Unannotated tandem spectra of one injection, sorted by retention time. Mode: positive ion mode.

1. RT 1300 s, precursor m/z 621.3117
165.121(63)|255.963(31)|297.192(76)|353.410(440)|379.283(96)|509.182(109)|565.339(999)|600.100(30)|614.506(68)

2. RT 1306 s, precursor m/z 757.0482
106.897(23)|146.981(58)|184.073(999)|193.102(27)|203.851(26)|213.879(30)|219.175(41)|219.919(31)|228.846(25)|265.022(26)
307.740(29)|351.211(30)|356.116(27)|525.158(67)|570.871(30)|659.283(171)|757.046(694)

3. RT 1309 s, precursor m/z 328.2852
100.038(999)|127.111(45)|160.135(131)|209.013(65)|267.302(76)|282.189(47)|292.271(42)|310.252(373)|311.309(55)

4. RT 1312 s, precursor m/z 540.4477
182.020(190)|189.099(152)|209.036(123)|223.966(124)|227.022(62)|236.918(55)|275.190(103)|296.857(126)|398.299(164)|424.486(98)
439.652(80)|455.034(356)|456.056(112)|462.384(202)|468.384(168)|480.357(403)|482.115(295)|483.165(183)|484.131(170)|485.151(999)
496.870(165)|498.836(178)|505.370(112)|512.390(72)|513.863(101)|519.163(66)|522.371(295)|525.201(241)

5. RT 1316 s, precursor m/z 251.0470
59.087(41)|83.098(25)|98.976(59)|117.114(47)|121.085(26)|136.143(25)|137.108(126)|139.132(38)|159.094(26)|163.031(22)
167.132(30)|169.083(21)|175.074(407)|177.084(21)|179.167(30)|187.127(41)|191.077(143)|193.180(49)|194.107(56)|205.117(67)
209.234(36)|215.244(71)|223.201(29)|232.271(23)|233.204(999)

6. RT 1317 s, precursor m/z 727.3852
183.983(119)|250.238(69)|430.446(67)|433.252(63)|509.393(50)|513.603(45)|550.114(71)|577.147(79)|582.335(58)|584.066(47)
606.693(91)|621.546(49)|628.596(125)|630.233(78)|636.539(70)|642.131(62)|649.400(71)|653.559(50)|658.087(85)|664.543(45)
667.576(423)|668.638(72)|669.425(999)|680.889(70)|684.501(89)|706.010(64)|709.004(245)|709.607(395)

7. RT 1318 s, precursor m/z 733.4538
183.988(999)|269.255(96)|279.226(109)|436.201(72)|469.433(112)|517.269(77)|575.172(86)|604.349(832)|605.405(135)|610.435(72)
646.223(101)|651.946(94)|660.165(213)|672.708(115)|673.381(242)|674.475(236)|675.482(304)|677.454(185)|685.526(73)|687.373(80)
695.494(110)|698.479(173)|706.121(82)|714.655(193)|715.607(563)|716.513(164)|724.357(206)|725.558(114)

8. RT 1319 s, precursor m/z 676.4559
184.061(388)|223.111(79)|342.299(86)|397.404(44)|420.073(85)|432.941(198)|449.308(63)|450.291(104)|466.019(83)|491.337(138)
518.464(80)|539.296(33)|552.184(27)|553.444(62)|563.360(37)|564.282(164)|573.443(52)|591.132(87)|615.125(81)|619.611(438)
620.356(999)|621.270(72)|633.608(79)|658.497(403)|659.364(99)|663.367(131)|667.505(131)|673.991(102)

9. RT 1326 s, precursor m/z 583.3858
141.071(24)|147.117(136)|148.120(92)|149.124(25)|163.015(23)|163.112(29)|219.174(999)|227.046(21)|239.047(80)|240.049(77)
241.052(45)|337.023(324)|338.027(412)|339.028(420)|393.085(150)|394.089(328)|395.091(355)|414.055(23)|415.061(23)|469.114(23)
470.120(152)|471.123(285)|526.183(178)|527.185(686)

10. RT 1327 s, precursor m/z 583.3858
219.108(685)|471.138(26)|510.252(22)|523.256(21)|525.177(34)|526.195(225)|527.226(999)|528.218(81)|565.413(55)

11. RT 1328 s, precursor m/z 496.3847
104.078(90)|184.112(24)|283.234(22)|478.435(115)|479.432(999)

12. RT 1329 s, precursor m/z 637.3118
337.024(73)|393.087(174)|469.118(52)|525.180(427)|581.243(999)|637.306(130)

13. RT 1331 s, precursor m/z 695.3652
161.165(117)|184.054(117)|296.227(132)|311.281(149)|411.299(126)|434.398(122)|436.461(145)|437.282(120)|471.689(106)|486.049(237)
508.238(124)|553.477(123)|565.133(154)|585.397(174)|597.026(127)|610.504(514)|634.950(221)|639.347(287)|649.396(154)|653.385(241)
659.107(262)|663.504(167)|667.142(131)|668.263(213)|669.232(167)|676.214(414)|677.382(999)|678.303(175)

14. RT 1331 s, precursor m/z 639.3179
337.023(31)|338.027(35)|339.028(26)|393.086(48)|394.089(89)|395.091(74)|470.120(24)|471.124(31)|525.179(24)|526.183(169)
527.186(337)|582.246(215)|583.248(999)|639.311(148)

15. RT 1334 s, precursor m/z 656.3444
424.953(50)|428.904(40)|469.491(46)|473.688(66)|482.691(80)|495.281(39)|513.880(80)|524.351(41)|536.623(48)|552.287(87)
591.374(42)|593.171(59)|594.461(60)|596.006(153)|597.458(661)|600.415(170)|611.981(49)|615.540(55)|619.443(43)|620.213(116)
624.391(107)|625.561(47)|630.116(51)|638.457(448)|639.382(999)|640.122(50)|644.813(103)|651.139(64)

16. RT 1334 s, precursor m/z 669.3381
181.026(215)|189.031(36)|227.046(38)|245.093(80)|283.109(136)|313.120(345)|339.172(27)|353.188(27)|369.182(999)|383.198(32)
501.142(44)|557.205(544)|613.268(768)|669.330(284)

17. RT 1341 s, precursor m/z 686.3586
161.147(138)|196.071(177)|245.303(191)|312.209(156)|329.185(358)|345.292(177)|385.136(140)|389.057(270)|431.173(508)|470.135(258)
480.382(516)|489.135(157)|529.213(139)|551.467(241)|563.757(310)|565.617(173)|582.142(232)|583.436(152)|609.446(218)|626.418(172)
627.454(999)|630.223(373)|640.402(279)|641.809(147)|642.464(189)|659.548(145)|668.176(661)|669.531(394)

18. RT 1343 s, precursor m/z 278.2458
100.140(58)|201.044(70)|260.164(76)|278.245(999)

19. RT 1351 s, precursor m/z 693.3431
183.963(999)|351.323(144)|373.120(193)|409.201(212)|423.271(123)|424.106(142)|442.248(109)|519.568(557)|536.424(107)|553.518(120)
555.111(208)|574.356(121)|591.593(141)|606.025(214)|607.738(288)|620.488(189)|631.234(430)|637.295(699)|647.644(131)|649.179(249)
651.229(149)|655.242(317)|656.264(126)|661.586(181)|665.679(178)|673.103(172)|674.544(379)|675.683(638)

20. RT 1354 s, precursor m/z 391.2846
89.091(24)|113.115(288)|133.107(33)|148.966(866)|167.002(164)|177.133(30)|195.047(121)|251.002(545)|260.991(268)|279.109(999)
285.286(31)|349.079(24)|373.323(120)|374.273(34)

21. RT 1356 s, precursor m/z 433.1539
98.984(999)|208.953(194)|210.950(244)|212.946(28)|244.997(34)|320.919(44)|321.028(34)|322.915(32)|377.091(76)|433.153(130)

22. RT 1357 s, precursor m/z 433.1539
208.978(67)|210.936(99)|235.128(43)|318.938(128)|319.972(24)|320.886(999)|321.873(46)|322.865(849)|323.924(21)|373.085(23)
377.038(734)|415.343(80)|416.327(39)

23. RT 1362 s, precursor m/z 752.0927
364.214(28)|390.302(25)|536.396(28)|544.262(26)|562.251(145)|563.068(30)|566.479(27)|567.487(27)|593.426(24)|609.428(39)
621.708(29)|622.409(41)|653.518(412)|667.215(37)|673.599(33)|689.468(30)|691.449(44)|693.765(52)|695.498(51)|705.425(70)
707.636(75)|708.463(36)|709.451(32)|716.100(58)|723.346(25)|733.441(193)|734.970(999)|735.812(64)

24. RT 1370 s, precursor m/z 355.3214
113.092(27)|123.848(58)|127.120(64)|137.142(67)|157.106(27)|179.200(59)|192.020(27)|217.259(46)|223.197(39)|232.288(41)
247.268(27)|248.189(56)|255.182(71)|266.968(999)|268.053(169)|284.216(34)|285.194(73)|295.229(574)|298.348(31)|309.353(48)
310.826(39)|313.163(87)|314.391(41)|319.321(85)|327.275(108)|337.320(813)|338.414(227)|339.096(33)

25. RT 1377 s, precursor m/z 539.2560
131.055(42)|159.029(367)|174.957(126)|231.053(308)|253.095(167)|287.093(28)|483.192(999)

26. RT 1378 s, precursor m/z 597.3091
219.203(400)|241.182(101)|255.129(96)|367.180(100)|379.368(95)|387.325(291)|409.285(94)|421.847(83)|439.350(89)|453.198(146)
455.154(203)|464.467(106)|473.852(108)|490.123(91)|510.668(111)|512.265(133)|537.284(173)|538.339(151)|539.327(175)|540.249(137)
541.297(146)|545.391(118)|546.621(88)|561.352(116)|578.461(323)|579.370(999)|580.471(443)|585.226(112)

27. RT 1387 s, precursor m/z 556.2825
111.149(36)|201.106(132)|223.162(181)|255.069(39)|269.118(47)|283.252(98)|297.253(113)|311.268(546)|325.240(126)|327.299(34)
371.276(135)|380.383(43)|381.227(436)|407.493(36)|415.462(35)|451.287(48)|469.385(108)|496.303(64)|497.477(36)|498.494(46)
511.292(52)|513.591(32)|520.390(57)|537.836(80)|538.443(357)|539.349(999)|540.184(34)|547.712(80)

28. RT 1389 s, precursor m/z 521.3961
117.057(62)|167.105(53)|193.127(41)|207.135(106)|269.246(58)|281.117(41)|283.253(130)|295.192(81)|297.243(56)|309.279(95)
313.152(117)|321.187(59)|323.232(58)|327.151(182)|385.293(66)|399.259(73)|417.217(82)|425.451(139)|443.274(104)|458.061(42)
460.416(85)|461.306(361)|462.377(112)|463.213(108)|477.230(44)|503.381(999)|504.346(306)|512.799(87)

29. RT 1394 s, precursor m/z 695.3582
184.088(332)|271.306(191)|349.420(373)|405.446(223)|417.377(198)|439.159(386)|475.969(255)|491.950(230)|495.267(194)|507.287(287)
552.548(168)|557.095(183)|597.797(253)|610.241(454)|621.517(511)|630.912(187)|632.298(216)|634.621(199)|635.554(347)|636.692(232)
639.381(278)|648.745(246)|651.882(241)|657.397(218)|673.886(292)|676.664(732)|678.337(278)|686.457(999)

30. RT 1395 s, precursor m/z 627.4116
297.037(67)|341.381(999)|342.307(145)|353.372(98)|451.173(233)|473.030(122)|503.582(247)|513.299(81)|519.422(133)|526.342(74)
535.824(107)|538.071(159)|540.196(295)|541.064(115)|542.024(191)|543.137(130)|553.959(158)|555.084(102)|565.239(237)|567.212(125)
567.973(119)|568.905(226)|571.398(279)|585.066(368)|591.505(161)|606.367(233)|609.378(455)|617.922(228)

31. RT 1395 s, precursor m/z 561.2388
109.067(469)|218.107(999)|236.729(609)|285.209(607)|292.036(584)|413.893(570)|463.166(562)

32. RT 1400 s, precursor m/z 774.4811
184.050(999)|241.781(53)|263.049(45)|339.319(37)|382.086(46)|434.375(58)|470.510(75)|496.770(38)|556.281(78)|574.590(59)
600.214(41)|603.524(42)|631.368(77)|676.597(59)|682.684(50)|689.433(53)|692.245(130)|694.812(50)|698.750(75)|700.398(63)
714.242(114)|715.342(41)|730.560(72)|731.535(43)|743.424(46)|756.358(393)|757.644(347)|766.137(74)

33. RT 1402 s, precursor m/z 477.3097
193.083(47)|301.203(184)|311.136(68)|319.096(53)|341.315(120)|377.375(45)|403.472(116)|405.280(73)|408.945(106)|413.997(107)
415.328(87)|417.122(276)|418.214(44)|419.280(138)|421.210(99)|433.298(95)|434.124(82)|441.351(102)|442.268(65)|447.080(79)
450.199(45)|454.893(50)|458.411(70)|459.299(733)|460.335(999)|461.527(44)|462.179(65)|468.345(77)

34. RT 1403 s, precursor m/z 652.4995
184.059(47)|309.299(240)|416.170(31)|512.540(37)|564.806(23)|574.322(24)|591.735(35)|622.290(25)|635.387(999)

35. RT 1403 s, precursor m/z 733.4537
125.000(28)|135.080(261)|149.096(27)|151.075(279)|163.149(23)|184.073(999)|185.077(110)|189.128(29)|191.143(691)|398.172(26)
419.853(24)|548.237(164)

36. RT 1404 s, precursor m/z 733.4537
184.075(999)|349.770(61)|454.237(61)|494.432(58)|510.428(57)|514.344(62)|515.424(77)|547.493(173)|548.270(226)|604.266(764)
604.896(77)|642.387(92)|648.159(117)|659.492(99)|660.440(237)|671.601(79)|673.110(122)|673.946(121)|675.460(136)|677.594(56)
689.517(106)|692.896(58)|697.531(74)|698.484(145)|714.785(155)|715.497(463)|716.562(99)|724.397(68)

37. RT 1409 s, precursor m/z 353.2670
97.058(48)|109.083(68)|111.067(37)|113.092(64)|123.118(73)|125.064(42)|135.134(45)|151.118(191)|153.154(37)|165.189(87)
183.121(60)|193.238(104)|205.187(71)|225.169(66)|231.103(32)|233.097(107)|263.253(38)|265.228(203)|291.056(38)|293.285(146)
293.908(45)|296.246(73)|297.206(49)|307.306(120)|309.076(77)|311.029(49)|317.147(233)|335.272(999)

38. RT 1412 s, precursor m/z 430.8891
208.874(98)|210.960(39)|297.256(35)|311.312(70)|318.885(524)|320.889(999)|343.017(31)|370.308(24)|413.231(55)

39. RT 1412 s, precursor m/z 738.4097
164.921(36)|184.073(124)|191.143(16)|213.125(88)|532.277(40)|546.257(110)|547.260(258)|548.272(539)|549.277(63)|682.342(15)
708.328(26)|738.409(999)

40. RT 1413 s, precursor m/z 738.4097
481.489(10)|482.205(11)|531.233(12)|532.269(41)|546.322(46)|547.247(149)|548.245(379)|549.248(21)|584.891(10)|597.665(8)
660.416(8)|677.492(10)|679.671(21)|681.342(8)|682.431(22)|695.394(13)|697.285(11)|708.323(17)|719.500(11)|720.523(39)
738.420(999)

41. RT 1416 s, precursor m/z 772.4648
184.003(772)|315.239(56)|336.153(129)|378.159(39)|516.143(76)|526.298(94)|554.303(475)|557.729(39)|618.316(43)|637.153(53)
656.476(63)|663.933(39)|667.408(42)|674.851(111)|686.325(47)|698.368(124)|712.483(57)|713.509(138)|716.154(40)|718.041(43)
726.792(50)|727.661(39)|730.455(70)|744.528(574)|750.641(61)|754.507(337)|755.583(112)|772.469(999)

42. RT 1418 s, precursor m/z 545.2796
289.158(22)|325.263(36)|435.149(999)|445.358(31)|458.285(56)|469.392(27)|483.376(22)|485.366(57)|486.280(62)|487.273(56)
489.301(85)|503.219(35)|509.450(51)|510.484(29)|526.666(68)|527.428(182)|528.301(111)

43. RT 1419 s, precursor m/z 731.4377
184.030(387)|291.027(108)|403.364(123)|474.823(339)|477.185(127)|504.475(162)|531.637(144)|537.349(171)|541.528(114)|590.537(104)
594.332(125)|601.312(127)|607.442(178)|611.379(135)|628.408(111)|670.466(171)|671.726(493)|672.543(198)|673.403(137)|685.360(104)
686.576(111)|689.405(119)|695.596(136)|703.475(247)|712.611(321)|713.474(999)|714.454(252)|722.051(232)

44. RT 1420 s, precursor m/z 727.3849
307.280(45)|393.100(44)|400.354(57)|461.134(41)|470.302(43)|471.097(58)|525.211(61)|568.631(41)|599.111(85)|607.739(62)
608.648(42)|628.599(133)|629.837(55)|649.389(89)|657.299(54)|666.753(106)|667.548(999)|668.576(573)|669.388(43)|681.471(151)
684.244(68)|685.194(45)|691.183(50)|695.449(59)|708.617(148)|709.394(301)|710.277(96)|721.328(49)

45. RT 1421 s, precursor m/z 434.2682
98.984(27)|120.982(61)|137.001(357)|138.993(70)|162.009(723)|163.004(158)|178.027(999)|179.035(405)|179.995(21)

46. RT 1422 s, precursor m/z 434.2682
121.026(22)|136.943(155)|161.922(279)|177.963(999)|178.976(108)|321.012(39)|321.941(80)|322.997(85)|323.938(46)|324.993(25)
416.458(27)

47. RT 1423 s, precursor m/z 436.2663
98.984(59)|122.980(111)|123.975(34)|137.001(25)|138.999(378)|140.991(172)|150.986(32)|162.009(44)|164.007(999)|165.002(335)
165.032(22)|178.027(42)|180.025(936)|181.033(564)|181.993(28)|183.041(86)|184.045(25)|229.002(124)|230.005(34)

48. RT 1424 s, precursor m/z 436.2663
138.935(170)|161.962(22)|163.973(304)|164.936(22)|177.961(36)|179.063(60)|179.965(999)|180.987(97)|182.906(43)|211.003(22)
228.935(278)|230.045(97)|321.819(22)|322.929(90)|324.000(60)|324.975(75)|325.951(22)|376.350(31)|377.225(46)|379.140(51)
380.070(279)|391.353(34)|394.237(39)|418.337(68)|419.258(65)

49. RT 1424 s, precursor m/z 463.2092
207.975(36)|208.984(39)|222.976(23)|223.978(126)|224.979(999)|235.205(24)|459.177(68)|461.193(229)|463.208(423)

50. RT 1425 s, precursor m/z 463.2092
235.234(49)|297.212(22)|325.293(28)|342.326(21)|343.324(28)|370.897(28)|400.478(33)|401.316(24)|403.210(83)|404.247(44)
405.298(77)|407.183(143)|417.257(28)|419.280(46)|421.509(43)|432.202(41)|443.385(48)|444.370(127)|445.398(380)|446.350(48)
446.978(29)|454.269(41)|459.217(56)|460.261(235)|461.176(999)

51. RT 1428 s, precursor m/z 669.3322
369.244(59)|557.359(51)|613.294(999)

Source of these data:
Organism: Homo sapiens
Mass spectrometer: LTQ Orbitrap Velos
Study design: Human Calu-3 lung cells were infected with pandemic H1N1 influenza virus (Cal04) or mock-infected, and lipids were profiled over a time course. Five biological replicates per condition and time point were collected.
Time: 7 h
Strain: Calu-3
Treatment: mock infection
Material: cultured lung cells, lipid extract
Extract: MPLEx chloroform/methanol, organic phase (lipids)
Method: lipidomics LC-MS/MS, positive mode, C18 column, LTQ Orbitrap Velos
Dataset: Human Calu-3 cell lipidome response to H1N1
